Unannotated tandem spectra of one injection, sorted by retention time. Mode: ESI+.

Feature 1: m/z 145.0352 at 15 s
56.9653[289]
59.9409[108]
72.0810[170]
84.9599[10000]
85.9632[284]
97.0077[173]
98.0602[157]
98.0965[596]
99.0442[218]
100.0759[142]
102.9703[2361]
117.9700[102]
118.9675[126]
120.9809[1108]
121.9663[332]
122.0193[3020]
138.9914[144]

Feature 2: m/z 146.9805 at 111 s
56.9654[266]
64.9278[1573]
84.9599[1635]
86.9555[306]
88.9528[2625]
97.0077[1619]
100.1120[441]
102.9701[438]
105.9540[1351]
106.9632[352]
118.0657[406]
119.0689[264]
122.0194[1698]
123.0232[774]
123.9646[10000]
124.0152[8154]
130.0078[325]
142.0261[1176]
146.9807[521]

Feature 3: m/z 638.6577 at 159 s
56.0315[242]
85.8659[250]
106.1242[249]
129.9871[263]
283.2640[378]
309.3269[3486]
310.3097[10000]
311.3127[1031]
327.3378[1530]
463.1374[272]
593.5959[964]

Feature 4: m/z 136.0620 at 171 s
60.0310[342]
70.9421[475]
90.8676[422]
136.0619[10000]

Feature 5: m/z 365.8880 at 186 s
62.9822[2148]
90.9769[1096]
109.0003[129]
129.9877[10000]
144.8188[126]
197.9765[258]
344.2669[133]

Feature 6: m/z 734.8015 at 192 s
70.9153[385]
70.9192[362]
90.9767[4150]
132.8650[456]
158.9643[5000]
165.0647[425]
167.9447[382]
213.9641[417]
226.9514[10000]
300.7090[401]
301.7894[404]
311.1047[480]
362.9250[501]
515.0361[496]

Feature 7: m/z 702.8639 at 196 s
79.1059[393]
90.9769[4514]
110.9802[377]
129.9874[760]
143.9319[482]
158.9644[6079]
186.8994[546]
202.8474[484]
223.8765[434]
226.9518[10000]
313.7875[470]
362.9264[1820]

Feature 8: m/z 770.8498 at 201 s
60.9932[502]
90.9767[4631]
106.8441[584]
158.9645[6738]
187.2190[586]
226.9519[10000]
294.9407[823]
362.9262[1085]
430.9149[645]
482.2159[651]
522.8829[682]
737.9368[648]

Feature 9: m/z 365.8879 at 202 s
56.9951[161]
62.9822[2365]
85.9978[187]
90.9767[1400]
92.9812[211]
129.9877[10000]
146.8457[207]
158.9644[414]
197.9754[213]
243.0244[183]

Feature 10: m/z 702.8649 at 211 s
90.9767[5723]
158.9643[5386]
165.1964[245]
166.0437[247]
226.9519[10000]
294.9407[507]
362.9263[1423]
372.1236[309]

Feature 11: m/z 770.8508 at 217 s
63.0482[325]
90.9767[4043]
145.9927[454]
158.9645[6221]
226.9521[10000]
227.9550[569]
307.8366[464]
322.1722[429]
362.9283[1849]

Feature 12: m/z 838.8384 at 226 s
81.9707[623]
90.9769[4106]
122.1064[620]
158.9647[4131]
193.8625[640]
226.9517[10000]
246.2558[573]
327.7995[703]
362.9245[1129]
535.3376[682]
609.1061[730]
692.2971[779]
